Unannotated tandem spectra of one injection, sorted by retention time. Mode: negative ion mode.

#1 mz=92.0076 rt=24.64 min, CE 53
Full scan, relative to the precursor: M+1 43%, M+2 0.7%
82.976	0.87;
74.392	1.00;
70.160	0.76;
56.762	0.75;
56.418	0.82;
50.258	0.82

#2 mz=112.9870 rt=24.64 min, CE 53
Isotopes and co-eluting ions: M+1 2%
112.987	0.04;
68.996	1.00

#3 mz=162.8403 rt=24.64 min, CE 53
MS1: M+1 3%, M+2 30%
162.840	1.00;
91.994	0.06;
91.988	0.05;
61.988	0.13;
61.001	0.02;
57.069	0.03

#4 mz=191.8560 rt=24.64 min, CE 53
191.856	0.07;
163.874	0.31;
145.864	0.48;
100.110	0.05;
61.988	1.00

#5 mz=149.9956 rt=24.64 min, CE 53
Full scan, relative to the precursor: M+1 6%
94.062	0.53;
91.991	1.00;
86.462	0.59;
71.497	0.83;
65.441	0.57;
57.256	0.58

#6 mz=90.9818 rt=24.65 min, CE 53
68.636	1.00

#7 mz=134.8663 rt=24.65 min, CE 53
134.867	0.52;
92.026	1.00;
89.025	0.25;
74.930	0.09;
66.010	0.19;
65.015	0.41;
52.996	0.08;
51.950	0.08

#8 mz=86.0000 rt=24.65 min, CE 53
86.000	1.00;
70.393	0.35;
67.252	0.42;
63.357	0.39;
50.748	0.35

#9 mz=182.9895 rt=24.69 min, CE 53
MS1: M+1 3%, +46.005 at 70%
112.987	0.21;
68.996	1.00

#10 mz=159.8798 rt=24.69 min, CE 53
159.881	0.56;
143.931	0.12;
141.869	1.00;
128.134	0.13;
109.113	0.13;
61.989	0.43;
55.996	0.12

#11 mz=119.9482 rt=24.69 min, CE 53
111.958	0.04;
109.072	0.04;
79.915	0.03;
78.035	0.04;
61.988	1.00;
51.058	0.03

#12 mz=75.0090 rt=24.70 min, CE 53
75.009	1.00;
63.098	0.11;
63.049	0.11;
59.964	0.11;
59.768	0.18;
50.456	0.10

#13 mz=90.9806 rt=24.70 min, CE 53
89.423	1.00;
89.070	0.85;
86.239	0.94;
85.063	0.82;
66.960	0.73;
65.195	0.70;
57.829	0.70

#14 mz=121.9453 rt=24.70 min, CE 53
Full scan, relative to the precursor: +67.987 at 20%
100.098	0.13;
97.949	0.12;
94.030	0.12;
79.889	0.12;
61.988	1.00

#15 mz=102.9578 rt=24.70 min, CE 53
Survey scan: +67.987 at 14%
86.533	1.00;
82.486	0.94;
65.318	0.85;
63.870	0.83;
53.109	0.78

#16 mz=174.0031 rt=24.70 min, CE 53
142.123	0.10;
111.414	0.09;
91.992	0.08;
81.561	0.07;
67.506	0.06;
61.988	1.00

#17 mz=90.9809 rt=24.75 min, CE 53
79.410	0.97;
68.215	0.98;
63.616	1.00;
62.866	0.81;
57.691	0.91

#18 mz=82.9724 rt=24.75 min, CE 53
74.688	1.00;
67.610	0.89;
67.396	0.84;
62.449	0.86;
61.921	0.82;
54.048	0.88

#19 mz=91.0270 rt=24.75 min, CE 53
69.543	1.00;
52.985	0.94

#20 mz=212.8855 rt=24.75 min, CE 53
184.903	0.22;
166.893	0.13;
164.073	0.11;
120.901	1.00;
91.993	0.14;
61.988	0.82

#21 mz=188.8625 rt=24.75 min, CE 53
162.812	0.09;
160.881	0.18;
142.921	0.08;
142.870	0.20;
124.893	0.22;
61.988	1.00

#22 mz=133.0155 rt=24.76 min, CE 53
115.005	0.27;
112.987	0.26;
91.990	0.24;
68.996	1.00;
51.977	0.20

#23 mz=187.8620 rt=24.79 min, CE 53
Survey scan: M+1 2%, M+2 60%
187.862	0.06;
159.880	0.46;
141.869	0.66;
61.988	1.00

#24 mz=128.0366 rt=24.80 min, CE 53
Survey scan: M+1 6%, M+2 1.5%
128.037	1.00;
87.132	0.06;
85.453	0.06;
78.538	0.07;
52.236	0.06;
50.367	0.05

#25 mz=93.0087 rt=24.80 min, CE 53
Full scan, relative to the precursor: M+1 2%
93.011	1.00;
82.074	0.82;
67.035	0.82

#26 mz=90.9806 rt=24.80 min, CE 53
76.828	0.91;
68.153	0.88;
61.505	0.94;
59.119	1.00;
54.828	0.99

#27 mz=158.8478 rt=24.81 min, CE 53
158.848	0.85;
150.856	0.62;
114.925	0.53;
104.112	0.52;
91.993	1.00;
91.988	0.52;
88.073	0.48;
74.066	0.45

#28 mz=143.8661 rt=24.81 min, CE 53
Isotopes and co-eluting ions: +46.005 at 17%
110.524	0.99;
98.830	0.78;
98.657	0.97;
70.216	0.85;
68.033	1.00;
52.582	0.64;
50.423	0.75

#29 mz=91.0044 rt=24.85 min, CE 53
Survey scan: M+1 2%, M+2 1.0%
87.957	0.90;
82.400	1.00;
56.187	0.93

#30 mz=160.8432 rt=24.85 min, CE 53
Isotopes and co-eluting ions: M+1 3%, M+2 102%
160.843	1.00;
120.852	0.03;
91.993	0.04;
82.872	0.03;
79.004	0.02

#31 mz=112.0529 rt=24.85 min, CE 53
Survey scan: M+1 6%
112.053	1.00;
82.293	0.05;
76.862	0.04;
63.124	0.04;
54.751	0.05

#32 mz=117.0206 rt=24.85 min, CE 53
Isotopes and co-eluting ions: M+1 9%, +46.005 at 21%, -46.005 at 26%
117.021	0.25;
99.927	0.18;
91.993	0.24;
91.988	0.24;
84.092	0.15;
73.030	1.00

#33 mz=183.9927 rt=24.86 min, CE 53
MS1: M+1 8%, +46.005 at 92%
154.078	0.09;
113.990	0.13;
112.987	0.12;
91.990	0.09;
69.999	0.51;
68.996	1.00

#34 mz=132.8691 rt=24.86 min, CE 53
132.870	1.00;
117.928	0.18;
85.079	0.15;
68.996	0.86

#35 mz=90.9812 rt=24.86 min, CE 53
88.891	1.00;
80.920	0.97;
67.010	0.94;
57.170	0.88

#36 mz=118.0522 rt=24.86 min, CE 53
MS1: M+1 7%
118.052	0.49;
85.108	0.33;
78.046	0.35;
74.025	1.00;
72.009	0.63

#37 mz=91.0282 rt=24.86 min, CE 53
80.989	0.82;
80.980	0.82;
74.090	0.77;
64.910	0.84;
54.918	0.79;
53.049	0.79;
53.009	1.00;
52.049	0.88;
51.054	0.77;
50.002	0.87

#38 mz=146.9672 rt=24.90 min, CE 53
61.988	1.00

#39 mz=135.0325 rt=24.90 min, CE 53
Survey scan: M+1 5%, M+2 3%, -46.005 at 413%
135.033	0.47;
92.026	1.00;
91.991	0.12;
89.025	0.18;
66.010	0.17;
65.015	0.48

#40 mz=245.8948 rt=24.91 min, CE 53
215.493	0.02;
114.457	0.02;
61.988	1.00

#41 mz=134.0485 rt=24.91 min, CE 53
134.049	1.00;
107.038	0.39;
102.389	0.13;
91.990	0.28;
79.725	0.17;
66.510	0.12;
57.244	0.14

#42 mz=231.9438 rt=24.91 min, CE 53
201.540	0.07;
181.435	0.07;
144.220	0.06;
124.554	0.07;
99.927	0.17;
91.992	0.16;
61.988	1.00

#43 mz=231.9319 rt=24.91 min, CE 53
200.906	0.08;
99.927	0.12;
76.932	0.07;
71.943	0.08;
69.952	0.07;
61.988	1.00;
60.993	0.06

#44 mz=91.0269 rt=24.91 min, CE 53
55.305	1.00

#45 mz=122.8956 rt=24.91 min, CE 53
118.520	0.89;
90.252	0.79;
88.458	0.94;
88.331	1.00;
81.003	0.91;
75.203	0.85;
65.864	0.95

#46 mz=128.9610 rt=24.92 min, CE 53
109.313	0.24;
97.003	0.27;
96.004	0.25;
84.944	1.00;
74.747	0.23;
73.219	0.22;
72.542	0.23;
71.785	0.23;
66.639	0.20;
59.327	0.21

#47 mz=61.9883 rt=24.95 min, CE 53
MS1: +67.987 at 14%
61.988	1.00

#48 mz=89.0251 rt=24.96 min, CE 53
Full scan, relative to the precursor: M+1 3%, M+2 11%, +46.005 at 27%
89.025	1.00;
87.009	0.02;
71.014	0.02;
50.029	0.02

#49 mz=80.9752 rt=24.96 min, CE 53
71.776	1.00;
52.821	0.85

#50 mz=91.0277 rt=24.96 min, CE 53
75.268	0.93;
55.797	0.93;
52.468	1.00

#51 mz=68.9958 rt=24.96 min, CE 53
62.620	1.00;
53.746	0.94

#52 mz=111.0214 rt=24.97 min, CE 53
111.022	1.00;
78.960	0.67;
64.420	0.56;
59.297	0.56;
57.501	0.49;
52.085	0.52

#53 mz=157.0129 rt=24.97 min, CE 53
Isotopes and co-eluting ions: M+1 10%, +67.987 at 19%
153.797	0.37;
89.025	1.00;
53.893	0.26;
52.594	0.27

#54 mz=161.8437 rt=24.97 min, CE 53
146.938	0.16;
143.866	1.00;
91.990	0.23

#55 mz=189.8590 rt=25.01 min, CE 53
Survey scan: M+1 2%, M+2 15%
189.859	0.06;
161.877	0.39;
143.867	0.55;
61.988	1.00

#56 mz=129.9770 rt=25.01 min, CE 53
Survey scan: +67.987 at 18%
91.991	0.06;
69.467	0.03;
61.988	1.00;
56.168	0.03

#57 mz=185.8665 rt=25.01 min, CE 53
157.884	0.45;
139.874	0.61;
96.011	0.09;
91.991	0.10;
75.064	0.08;
61.988	1.00;
57.976	0.13

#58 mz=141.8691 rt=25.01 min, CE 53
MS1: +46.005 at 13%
122.467	0.68;
96.539	0.82;
91.991	1.00;
87.442	0.61;
81.895	0.76;
65.142	0.69

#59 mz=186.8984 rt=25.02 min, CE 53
186.898	0.09;
122.896	0.38;
91.991	0.07;
76.081	0.04;
61.988	1.00;
54.039	0.03

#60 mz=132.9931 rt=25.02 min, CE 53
115.005	0.34;
71.014	0.30;
68.996	1.00

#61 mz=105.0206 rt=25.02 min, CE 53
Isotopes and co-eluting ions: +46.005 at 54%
97.785	0.16;
86.679	0.21;
69.290	0.16;
59.014	1.00;
53.020	0.17

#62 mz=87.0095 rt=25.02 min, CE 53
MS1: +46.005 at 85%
87.010	1.00;
71.121	0.97;
57.157	0.79

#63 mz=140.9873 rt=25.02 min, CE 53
131.351	0.98;
127.169	1.00;
62.802	0.77;
55.347	0.78

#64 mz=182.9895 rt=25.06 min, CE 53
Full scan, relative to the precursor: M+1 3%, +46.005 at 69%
112.987	0.25;
68.996	1.00

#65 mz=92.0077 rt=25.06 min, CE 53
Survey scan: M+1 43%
79.781	0.92;
72.405	1.00;
64.975	0.90;
64.737	0.98;
54.232	0.93

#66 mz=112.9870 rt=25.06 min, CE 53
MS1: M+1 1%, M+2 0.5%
112.987	0.04;
91.992	0.02;
68.996	1.00

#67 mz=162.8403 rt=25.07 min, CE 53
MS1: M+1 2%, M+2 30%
162.840	1.00;
153.365	0.03;
134.243	0.03;
116.626	0.03;
104.439	0.04;
94.514	0.03;
91.991	0.05;
87.243	0.03;
67.330	0.03;
61.988	0.17

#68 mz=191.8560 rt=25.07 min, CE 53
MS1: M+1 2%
163.874	0.38;
145.864	0.54;
138.846	0.04;
61.988	1.00;
57.035	0.04

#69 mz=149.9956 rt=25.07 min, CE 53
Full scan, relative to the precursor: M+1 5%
108.451	0.62;
100.520	0.57;
91.992	1.00;
88.313	0.73;
75.769	0.57;
61.751	0.60;
53.541	0.60

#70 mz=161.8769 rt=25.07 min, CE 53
161.878	0.76;
143.867	1.00;
76.916	0.19;
51.047	0.18

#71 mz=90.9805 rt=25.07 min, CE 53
75.609	1.00;
73.623	0.75;
70.675	0.66;
61.284	0.94;
57.285	0.67;
54.257	0.76

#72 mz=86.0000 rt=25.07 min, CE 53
86.000	1.00;
83.960	0.48;
52.965	0.39;
52.057	0.38

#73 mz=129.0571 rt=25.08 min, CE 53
109.029	0.24;
104.050	0.25;
91.993	0.27;
84.944	1.00

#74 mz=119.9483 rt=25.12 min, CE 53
105.867	0.03;
66.103	0.03;
61.988	1.00;
61.559	0.03;
54.314	0.03

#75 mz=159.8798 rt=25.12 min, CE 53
159.880	0.69;
141.869	1.00;
91.990	0.16;
86.976	0.13;
61.988	0.64

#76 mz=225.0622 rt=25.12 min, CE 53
198.210	0.24;
162.950	0.24;
104.930	0.79;
100.905	0.22;
87.926	0.35;
84.098	0.23;
61.989	1.00;
60.985	0.26;
59.014	0.24;
58.898	0.22

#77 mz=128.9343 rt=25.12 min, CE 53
126.047	0.23;
84.944	1.00;
54.919	0.19

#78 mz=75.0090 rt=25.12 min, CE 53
75.009	1.00;
59.792	0.12;
52.557	0.13;
50.217	0.12

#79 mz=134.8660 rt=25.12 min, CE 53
134.867	0.71;
92.026	1.00;
89.025	0.27;
72.887	0.09;
66.010	0.16;
65.015	0.38;
60.042	0.08;
57.044	0.09

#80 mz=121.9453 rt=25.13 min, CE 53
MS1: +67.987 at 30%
118.635	0.11;
112.685	0.11;
94.031	0.17;
91.991	0.18;
62.387	0.11;
62.142	0.12;
61.988	1.00;
59.556	0.09;
53.243	0.09

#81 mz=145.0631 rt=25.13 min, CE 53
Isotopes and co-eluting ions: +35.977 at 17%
124.056	1.00;
82.997	0.73;
80.635	0.80;
79.407	0.77;
68.933	0.78

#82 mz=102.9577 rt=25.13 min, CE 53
92.157	1.00;
59.014	0.77

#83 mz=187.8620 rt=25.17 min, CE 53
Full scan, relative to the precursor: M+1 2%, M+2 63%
187.862	0.06;
159.880	0.44;
141.869	0.62;
61.988	1.00

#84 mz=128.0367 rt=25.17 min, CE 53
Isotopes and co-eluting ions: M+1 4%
128.037	1.00;
103.857	0.06;
91.995	0.07;
91.990	0.10;
68.008	0.07;
50.917	0.05

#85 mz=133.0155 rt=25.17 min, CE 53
115.006	0.25;
91.991	0.35;
71.014	0.27;
68.996	1.00;
64.049	0.16;
60.933	0.16

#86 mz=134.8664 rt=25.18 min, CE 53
134.867	0.45;
92.026	1.00;
91.994	0.11;
91.988	0.11;
89.025	0.16;
66.010	0.19;
65.015	0.55;
63.020	0.08

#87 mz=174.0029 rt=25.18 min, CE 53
148.338	0.08;
143.354	0.10;
130.708	0.07;
129.288	0.09;
128.037	0.14;
105.587	0.08;
91.990	0.13;
71.557	0.07;
62.457	0.06;
61.988	1.00

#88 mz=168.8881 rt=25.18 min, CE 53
158.911	0.46;
122.896	1.00;
77.092	0.45;
61.988	0.49

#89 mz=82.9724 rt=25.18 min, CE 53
63.432	1.00;
62.563	0.87;
53.244	0.93;
52.377	0.98;
50.058	0.89

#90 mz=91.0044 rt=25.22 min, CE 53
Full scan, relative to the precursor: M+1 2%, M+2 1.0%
65.940	1.00;
57.573	0.97;
56.419	0.84;
53.591	0.88

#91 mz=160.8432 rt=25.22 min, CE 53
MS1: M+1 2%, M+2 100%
160.843	1.00;
95.623	0.03;
60.375	0.02;
58.419	0.02;
55.808	0.02;
54.202	0.02

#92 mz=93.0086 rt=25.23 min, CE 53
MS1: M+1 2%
65.015	1.00;
63.524	0.47;
58.857	0.57;
54.228	0.49;
52.598	0.63

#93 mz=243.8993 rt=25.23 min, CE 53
243.900	0.06;
202.978	0.04;
194.068	0.04;
175.848	0.04;
91.990	0.07;
64.916	0.03;
61.988	1.00

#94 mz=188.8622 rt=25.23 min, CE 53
176.925	0.11;
160.881	0.12;
142.870	0.22;
124.893	0.18;
123.018	0.10;
91.993	0.16;
61.988	1.00

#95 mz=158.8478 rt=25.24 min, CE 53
158.849	1.00;
128.833	0.55;
93.124	0.68;
91.989	0.81

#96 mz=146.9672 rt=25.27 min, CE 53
61.988	1.00

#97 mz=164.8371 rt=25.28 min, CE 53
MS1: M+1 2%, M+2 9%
164.837	1.00;
110.130	0.11;
78.960	0.18

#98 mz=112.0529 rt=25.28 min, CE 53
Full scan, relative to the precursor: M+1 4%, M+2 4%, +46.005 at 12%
112.053	1.00;
107.456	0.05;
83.572	0.06;
51.358	0.05;
51.038	0.05;
50.035	0.05

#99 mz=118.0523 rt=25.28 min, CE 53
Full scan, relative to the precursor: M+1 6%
118.053	0.25;
74.025	1.00;
72.009	0.22;
69.029	0.19

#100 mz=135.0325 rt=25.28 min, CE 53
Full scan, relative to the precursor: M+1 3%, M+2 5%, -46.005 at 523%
135.033	0.56;
110.018	0.07;
92.026	1.00;
91.993	0.10;
89.025	0.22;
66.010	0.14;
65.015	0.36

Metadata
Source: Mus musculus
Instrument: Thermo Q Exactive Orbitrap
Sample: treatment: vehicle (saline); material: duodenum intestinal content; time: 4 h after injection; chromatography: HILIC; Merck SeQuant ZIC-HILIC (150 x 2.1 mm, 5 µm); treatment group: Vehicle; sample source: Intestinal content
Title: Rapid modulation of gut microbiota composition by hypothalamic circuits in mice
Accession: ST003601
